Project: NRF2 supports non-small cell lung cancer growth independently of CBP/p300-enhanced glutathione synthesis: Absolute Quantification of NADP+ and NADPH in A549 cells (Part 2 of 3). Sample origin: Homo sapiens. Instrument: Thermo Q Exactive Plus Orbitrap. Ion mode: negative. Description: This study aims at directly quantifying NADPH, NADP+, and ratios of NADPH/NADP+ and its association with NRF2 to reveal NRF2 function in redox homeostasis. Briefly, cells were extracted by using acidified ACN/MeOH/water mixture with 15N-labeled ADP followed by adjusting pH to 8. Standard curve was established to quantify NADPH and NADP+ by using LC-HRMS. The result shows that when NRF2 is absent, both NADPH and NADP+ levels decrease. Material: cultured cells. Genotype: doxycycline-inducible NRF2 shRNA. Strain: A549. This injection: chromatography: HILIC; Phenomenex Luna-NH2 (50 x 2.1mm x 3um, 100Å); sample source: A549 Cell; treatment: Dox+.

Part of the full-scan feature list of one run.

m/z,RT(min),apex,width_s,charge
172.102,1.13,8.1e4,6,-
205.018,1.13,8.0e4,3,-
121.945,1.13,6.6e4,2,-
346.728,1.13,6.4e4,4,-
222.091,1.13,1.6e6,2,1
115.021,1.13,8.0e5,4,-
74.025,1.13,5.9e5,2,-
116.036,1.13,5.5e5,2,-
155.912,1.13,5.4e5,2,-
160.062,1.13,5.0e5,3,-
157.909,1.13,3.6e5,2,-
98.025,1.13,2.9e5,2,-
213.005,1.13,1.9e5,3,-
256.078,1.13,1.8e5,2,-
84.046,1.13,1.6e5,2,-
173.057,1.13,1.5e5,8,-
292.055,1.13,1.2e5,4,-
322.078,1.13,1.1e5,3,-
129.033,1.13,1.0e5,3,-
159.906,1.13,1.0e5,2,-
144.031,1.13,9.8e4,6,-
334.915,1.13,9.6e4,4,-
223.956,1.13,7.6e4,2,-
236.902,1.13,7.6e4,3,-
238.093,1.13,7.1e4,6,-
202.109,1.13,6.2e4,4,-
208.065,1.14,2.0e6,19,-
130.890,1.14,1.5e6,3,-
259.921,1.14,1.2e6,2,-
270.976,1.14,1.1e6,11,-
217.083,1.14,1.1e6,11,1
329.923,1.14,7.0e5,2,-
196.037,1.14,5.8e5,4,-
254.080,1.14,5.6e5,3,-
288.986,1.14,5.0e5,9,-
104.954,1.14,4.6e5,18,-
197.029,1.14,3.8e5,5,-
199.954,1.14,2.8e5,2,-
250.112,1.14,2.4e5,6,-
228.870,1.14,2.3e5,4,-
180.944,1.14,2.1e5,2,-
342.734,1.14,2.0e5,3,-
288.769,1.14,1.9e5,4,-
200.951,1.14,1.7e5,2,-
234.931,1.14,1.7e5,16,-
173.968,1.14,1.5e5,2,-
302.928,1.14,1.5e5,1,-
287.990,1.14,1.4e5,3,-
244.064,1.14,1.3e5,3,-
118.931,1.14,1.3e5,12,-
237.005,1.14,1.2e5,4,-
210.974,1.14,1.2e5,2,-
192.998,1.14,1.1e5,2,-
328.757,1.14,9.3e4,3,-
184.073,1.14,8.7e4,5,-
175.965,1.14,8.4e4,2,-
194.994,1.14,8.1e4,3,-
246.931,1.14,7.9e4,4,-
201.088,1.14,7.7e4,2,-
402.690,1.14,7.6e4,3,-
293.176,1.14,7.2e4,3,-
416.667,1.14,7.2e4,4,-
230.867,1.14,7.1e4,4,-
255.939,1.14,7.0e4,1,-
418.664,1.14,6.9e4,3,-
474.625,1.14,6.9e4,2,-
289.986,1.14,6.8e4,2,-
214.884,1.14,6.6e4,4,-
236.106,1.14,6.5e4,4,-
216.124,1.14,6.3e4,3,-
102.957,1.14,1.2e6,4,-
284.775,1.14,7.1e5,4,-
210.062,1.14,6.6e5,19,-
210.843,1.14,6.4e5,8,-
268.801,1.14,6.1e5,4,-
174.965,1.14,5.8e5,2,-
226.817,1.14,5.6e5,11,-
208.846,1.14,5.0e5,8,-
286.772,1.14,4.8e5,4,-
282.778,1.14,4.0e5,5,-
270.798,1.14,3.7e5,4,-
224.820,1.14,3.7e5,8,-
300.749,1.14,3.6e5,4,-
212.840,1.14,3.5e5,8,-
266.804,1.14,3.3e5,4,-
228.814,1.14,3.1e5,6,-
302.746,1.14,2.5e5,4,-
226.873,1.14,2.2e5,4,-
176.962,1.14,2.1e5,2,-
242.790,1.14,2.0e5,10,-
298.752,1.14,2.0e5,6,-
240.793,1.14,1.6e5,4,-
277.123,1.14,1.3e5,5,-
344.731,1.14,1.3e5,4,-
358.708,1.14,1.3e5,3,-
360.705,1.14,1.2e5,3,-
260.787,1.14,1.2e5,6,-
326.760,1.14,1.2e5,3,-
219.846,1.14,1.1e5,4,-
276.761,1.14,1.1e5,15,-
